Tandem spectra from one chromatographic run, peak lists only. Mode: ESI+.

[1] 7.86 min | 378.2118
97.0615=34
99.0360=49
111.1398=24
113.1410=26
115.1183=34
123.1043=24
133.1099=10
142.1461=10
159.1231=9
195.2133=13
231.1578=12
248.1161=27
290.1902=11
318.1156=15
343.3433=14
359.3005=34
360.2985=100
361.2137=84

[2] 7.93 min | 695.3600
265.3119=6
393.2648=6
451.4528=6
493.4881=8
507.3861=7
537.5505=10
565.3903=14
591.5712=6
607.4794=9
619.2390=9
635.4792=18
637.2595=7
638.3602=6
656.9927=20
659.2471=8
677.5311=32
678.6539=23
686.9987=100

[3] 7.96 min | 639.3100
337.0232=4
338.0267=4
393.0860=5
394.0891=8
395.0914=8
525.1779=3
526.1835=18
527.1860=33
582.2456=32
583.2485=100
639.3115=16

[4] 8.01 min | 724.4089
453.3820=30
485.3100=29
581.4357=28
593.4886=40
609.4617=24
638.5195=26
650.5753=25
659.7384=41
663.5124=77
664.4463=29
665.5092=83
677.6944=31
688.3702=29
692.4999=42
705.6042=27
706.6478=96
707.6739=100
716.2121=41

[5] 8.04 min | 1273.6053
525.1916=12
581.2543=38
637.3260=100

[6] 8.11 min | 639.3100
393.0866=3
394.0887=7
395.0917=6
526.1827=14
527.1864=30
582.2460=23
583.2490=100
639.3111=14

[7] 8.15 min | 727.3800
369.1820=10
557.2056=4
613.2682=34
614.2726=8
669.3303=100
670.3353=31
727.3837=39

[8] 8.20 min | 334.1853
97.0892=35
99.0814=16
109.0850=15
111.1468=10
113.0546=26
115.1278=22
123.0448=18
125.1035=10
149.0480=18
157.1332=17
167.1597=15
169.1805=13
171.1406=25
204.2505=12
274.1503=16
299.2173=15
316.2107=68
317.1541=100

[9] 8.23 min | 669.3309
181.0260=16
245.0937=7
283.1093=12
313.1198=29
339.1721=3
369.1822=100
383.1982=3
501.1435=4
557.2064=58
613.2690=99
669.3312=46

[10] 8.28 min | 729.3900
669.4578=10
670.3978=68
671.3882=100

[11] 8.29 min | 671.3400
181.0258=23
182.0294=6
245.0935=8
283.1094=11
284.1125=7
313.1196=24
314.1230=22
315.1255=7
369.1820=66
370.1857=93
371.1882=28
557.2060=14
558.2090=56
559.2115=29
613.2672=12
614.2714=100
615.2750=65
671.3378=36

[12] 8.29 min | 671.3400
369.2301=4
370.2366=5
558.2921=5
613.6873=20
614.4437=100
615.2834=36

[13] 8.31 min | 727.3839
100.9581=4
105.0298=4
141.9271=5
175.9618=4
202.0298=5
286.1592=4
338.9913=5
369.1819=28
480.2012=4
500.2585=6
510.5454=4
546.5492=5
557.2066=16
595.3644=4
613.2686=77
633.2175=4
669.3303=100
689.9068=5

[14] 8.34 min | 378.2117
97.0669=27
99.1050=46
101.1179=14
111.1387=18
113.0997=26
115.0883=29
123.1262=19
141.1356=17
142.1027=11
157.1596=26
195.1093=21
248.1901=21
319.2040=100
333.3990=12
343.2224=11
359.4158=22
360.2945=68
361.2329=58

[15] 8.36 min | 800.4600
627.7029=23
669.4068=29
670.5764=59
679.2791=24
702.3906=24
711.6367=23
739.6427=27
740.6057=60
741.6600=50
747.6300=25
755.9697=24
756.8282=23
764.6212=36
765.6229=61
781.6764=32
782.7327=100
783.6850=42
791.3378=64

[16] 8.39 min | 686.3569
184.1348=6
431.2327=4
468.2110=3
612.3794=4
626.1419=5
627.4473=9
628.4112=6
651.4495=8
668.6458=18
669.4766=100

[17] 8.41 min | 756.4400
482.3199=3
583.3844=4
626.4045=4
635.2664=4
668.7997=11
669.4568=100
681.0211=3
693.7263=3
696.5035=3
697.4908=6
698.4250=8
713.2945=3
721.4178=13
737.5315=4
738.4655=15
739.5026=9
747.4203=28
748.0636=7

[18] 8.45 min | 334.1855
97.0810=46
99.1011=25
101.0161=33
109.1426=13
111.1031=13
113.1204=29
115.1492=25
123.1527=18
149.0476=23
157.0076=16
167.1548=25
169.1557=38
171.1108=38
215.2376=15
274.1889=22
299.2673=26
316.3745=86
317.1672=100

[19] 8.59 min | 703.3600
189.0308=7
241.0621=15
242.0656=8
245.0934=24
246.0967=13
401.2081=70
402.2117=100
403.2143=20
703.3614=4

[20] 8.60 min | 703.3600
245.0769=4
401.3745=85
402.2177=100
403.1335=20
646.3421=8

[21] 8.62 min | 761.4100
701.5042=11
702.4388=87
703.3993=100
743.5953=6

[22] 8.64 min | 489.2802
209.1993=3
299.1606=5
317.1416=3
345.3382=4
359.2541=9
401.2774=6
429.1668=16
431.3892=7
443.3921=9
445.3774=10
453.3623=16
454.2107=6
457.3860=5
470.5130=13
471.3943=100
472.3045=26
477.7673=3
480.8094=34

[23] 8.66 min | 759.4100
184.0730=6
241.0619=7
245.0938=13
283.2629=5
301.1558=4
371.1976=7
401.2081=100
701.3575=39

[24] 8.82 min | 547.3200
146.9817=94
341.3048=36
342.3082=18
487.2786=100
488.2823=57

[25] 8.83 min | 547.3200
487.3044=100
488.2800=39
528.5975=4
529.4519=16
530.3818=4

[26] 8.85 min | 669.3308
181.0260=18
189.0311=3
227.0469=4
245.0937=8
283.1094=11
313.1199=32
339.1721=3
369.1823=100
383.1983=4
501.1435=4
557.2065=55
613.2692=95
669.3314=42

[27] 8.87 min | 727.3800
309.1445=15
367.2407=18
409.3227=16
423.1556=15
425.3303=19
481.3834=16
539.4709=18
569.4035=15
595.4958=21
597.4138=50
639.4391=26
653.4458=21
667.4875=24
668.8734=28
669.6053=70
683.4699=16
709.4196=100
710.5462=16

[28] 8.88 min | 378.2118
97.1148=37
99.1319=47
101.1398=26
111.0414=43
113.1350=36
115.0126=45
123.0301=26
141.1133=26
157.0869=43
161.1421=19
179.0854=22
248.2371=42
262.1717=15
318.3762=20
343.2501=17
359.3409=24
360.2527=100
361.2896=98

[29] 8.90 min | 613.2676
181.0261=6
189.0311=5
227.0469=6
245.0937=8
283.1094=12
313.1198=100
369.1823=27
501.1434=8
557.2064=79
613.2691=34

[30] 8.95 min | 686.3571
343.2660=5
431.1867=5
459.3369=5
556.3437=4
609.4391=4
625.5364=4
626.4660=5
628.4532=5
633.4316=3
642.5623=3
650.2538=4
651.4230=8
667.7680=4
668.7179=18
669.5513=100

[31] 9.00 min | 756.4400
510.2730=20
525.2229=25
624.5397=19
626.5027=48
635.2049=19
658.2134=26
668.4891=32
669.4563=85
693.5143=19
696.3404=48
697.4572=55
698.5277=46
703.5931=22
721.3297=47
737.4517=26
738.3987=100
739.5360=100
747.5042=22

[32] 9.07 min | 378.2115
97.1324=24
99.0384=64
101.1291=30
111.0906=28
113.0747=29
115.0114=40
123.0866=35
141.1154=35
155.1485=15
157.0442=41
231.0989=13
248.2281=33
318.2588=21
342.2498=13
343.2455=26
359.3251=20
360.2623=86
361.2465=100

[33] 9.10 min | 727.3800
253.1251=12
267.1661=12
309.2075=13
367.2366=17
383.0402=12
409.3242=14
425.2925=17
483.3421=17
511.3301=14
539.3459=14
581.3488=14
597.3076=59
639.5979=13
653.4855=16
667.3621=36
669.4178=100
709.5662=54
710.4621=23

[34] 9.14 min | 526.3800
104.1067=40
105.1099=12
184.0732=100
185.0768=34
186.0775=19
507.3636=5
508.3660=9
526.3768=21

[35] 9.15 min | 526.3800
184.1012=26
185.0708=8
507.4154=100
508.4101=44

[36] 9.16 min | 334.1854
99.0605=17
101.0859=34
109.1157=13
111.1037=14
113.1367=16
115.0458=33
139.1613=13
149.1432=11
157.0669=26
167.0588=15
169.0471=34
171.1979=21
215.2368=13
257.1824=11
299.0798=13
306.2040=11
316.1799=70
317.1535=100

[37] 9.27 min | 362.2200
101.0779=9
113.0535=12
123.1127=8
141.1061=6
157.0978=17
215.1795=4
232.1790=5
243.2281=6
285.0798=7
299.2108=6
302.2432=8
303.2577=5
318.3565=4
326.2599=5
327.1792=15
343.3312=9
344.3275=39
345.2374=100

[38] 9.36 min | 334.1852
99.1365=8
101.1383=12
109.1137=5
113.0924=10
115.0880=9
149.1188=6
155.1244=5
157.1763=7
167.0694=7
169.0819=9
170.9956=9
267.2610=3
271.0960=3
299.0346=8
316.2555=23
317.2774=34
332.2237=8
334.1885=100

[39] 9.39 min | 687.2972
198.9922=28
239.0471=4
331.0863=34
387.1485=81
388.1519=4
519.1097=19
575.1722=92
576.1755=6
631.2352=100
632.2407=8
687.2972=20

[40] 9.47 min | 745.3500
313.2452=7
425.3625=9
441.3646=9
497.3846=7
557.3076=7
615.4888=19
657.4595=10
668.2576=8
669.4409=8
684.7959=13
685.5046=18
687.5359=17
701.4752=8
709.3864=9
710.4971=7
726.8365=24
727.6595=100
728.7125=45

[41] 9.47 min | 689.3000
198.9918=13
200.9889=23
239.0468=4
331.0855=10
332.0892=9
333.0827=28
387.1481=18
388.1514=25
389.1455=73
520.1124=7
521.1072=18
575.1738=7
576.1747=31
577.1702=88
631.2339=4
632.2373=35
633.2332=100
689.2961=20

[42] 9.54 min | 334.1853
97.1336=26
99.0823=16
101.0011=29
111.0459=14
113.0870=26
115.1287=18
123.1374=12
149.0882=17
155.0982=11
157.1549=16
167.1010=11
169.1541=29
171.1204=21
204.1855=12
274.2557=16
299.1945=16
316.2199=55
317.1335=100

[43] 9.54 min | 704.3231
94.0560=6
133.0851=9
159.9015=5
184.0733=100
384.9128=5
453.1331=6
459.5513=6
542.5756=7
664.6326=6

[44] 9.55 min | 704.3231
184.1133=22
299.2695=12
327.2817=12
504.4449=12
545.4020=20
573.5652=24
574.5009=28
616.4734=12
641.3867=14
643.4279=13
644.4108=26
645.4214=21
646.5093=13
669.4770=30
685.5391=33
686.5428=100
687.5992=84
695.3420=36

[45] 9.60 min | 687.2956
133.0859=3
184.0733=5
198.9918=22
331.0856=26
387.1479=66
519.1091=15
575.1712=76
631.2340=100
687.2958=24

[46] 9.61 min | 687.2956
387.1777=3
557.4624=4
575.2465=5
631.3239=100
669.4545=14
670.6516=6

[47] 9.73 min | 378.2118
95.1258=19
99.0782=62
101.1308=20
111.1307=20
113.0899=27
115.0515=45
123.1144=27
137.0944=15
141.0675=28
142.0744=12
155.1059=18
157.1498=53
248.2328=29
318.1601=20
343.2911=30
359.2753=22
360.2771=100
361.1801=92

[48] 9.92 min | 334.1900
97.1031=26
101.0594=20
109.1032=14
113.0972=18
115.1364=20
123.1504=10
149.0645=22
157.0506=18
167.1405=16
169.0071=22
171.1573=18
215.0527=13
274.0689=15
288.3009=7
292.2243=8
299.2223=12
316.2014=48
317.1999=100

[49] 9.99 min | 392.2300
97.1051=18
99.0992=23
113.1032=37
115.1227=15
149.1577=25
150.0994=21
157.1611=30
167.0573=12
195.2036=15
279.2159=15
280.1755=30
332.3694=23
341.2290=12
356.3775=21
357.1860=38
373.3152=34
374.3402=96
375.2119=100

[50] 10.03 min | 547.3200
309.2135=7
415.2712=6
417.1388=20
443.3787=7
447.3541=7
459.2895=12
473.3178=8
485.4482=5
487.2918=21
488.4860=5
489.3392=12
501.4585=6
503.4834=7
511.4367=7
512.3184=14
528.5529=36
529.4310=100
530.4008=52

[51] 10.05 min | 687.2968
198.9920=18
331.0860=23
387.1483=66
519.1093=15
575.1718=76
631.2347=100
687.2968=24

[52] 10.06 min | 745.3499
101.9720=6
151.8162=7
151.8313=6
175.8000=7
198.9950=7
228.1005=9
328.1323=7
370.4283=6
382.7916=7
387.1493=23
427.4033=9
460.2873=9
516.5049=7
548.2751=6
575.1730=32
596.7521=7
631.2352=100
687.2966=61

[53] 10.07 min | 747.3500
687.3821=13
688.3834=38
689.3986=100

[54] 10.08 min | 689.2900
198.9920=8
200.9890=15
331.0857=7
332.0896=6
333.0828=20
387.1483=14
388.1516=18
389.1457=56
520.1129=5
521.1077=13
575.1725=7
576.1752=25
577.1705=74
631.2328=4
632.2377=35
633.2335=100
689.2965=24

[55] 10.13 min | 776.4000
184.1312=6
646.6420=3
687.5253=49
688.4041=26
689.4157=100
716.3906=5
717.4213=3
718.5391=3
731.3010=3
755.0397=4
757.8522=4
758.7504=18
759.7451=15
768.4531=3

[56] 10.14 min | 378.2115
94.9855=24
99.0334=56
101.0980=28
111.0928=32
113.1121=26
115.1036=40
123.1483=27
137.1567=11
141.1033=36
155.1044=13
157.1147=41
159.0919=11
171.0942=14
248.1940=41
318.1991=15
343.2312=20
360.3471=100
361.2672=63

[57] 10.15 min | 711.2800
710.4725=97
711.3644=100

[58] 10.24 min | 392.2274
99.0519=25
111.1356=12
123.1539=16
127.1019=8
149.0332=25
150.1185=15
157.1454=20
167.1266=11
262.1984=14
279.3208=18
280.1955=23
329.3408=15
332.3230=17
333.2715=10
356.0677=8
357.2883=26
374.3073=83
375.2464=100

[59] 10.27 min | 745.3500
311.2245=5
327.2794=5
469.2307=4
499.2734=4
501.3187=7
555.5050=5
613.4778=4
615.4152=16
631.4799=4
657.5690=6
685.4913=13
687.3866=100
709.3243=6
715.3054=5
726.5580=8
727.6251=52
728.6608=20
736.6852=4

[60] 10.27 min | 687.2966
198.9919=28
331.0858=34
387.1480=82
519.1091=18
575.1714=93
631.2344=100
687.2965=20

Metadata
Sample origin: Homo sapiens
Instrument: LTQ Velos ETD
Study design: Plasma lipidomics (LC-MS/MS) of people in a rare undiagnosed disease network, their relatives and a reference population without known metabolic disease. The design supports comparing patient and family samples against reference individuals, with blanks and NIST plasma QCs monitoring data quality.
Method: LC-MS/MS lipidomics positive mode
Material: blood plasma
Clinical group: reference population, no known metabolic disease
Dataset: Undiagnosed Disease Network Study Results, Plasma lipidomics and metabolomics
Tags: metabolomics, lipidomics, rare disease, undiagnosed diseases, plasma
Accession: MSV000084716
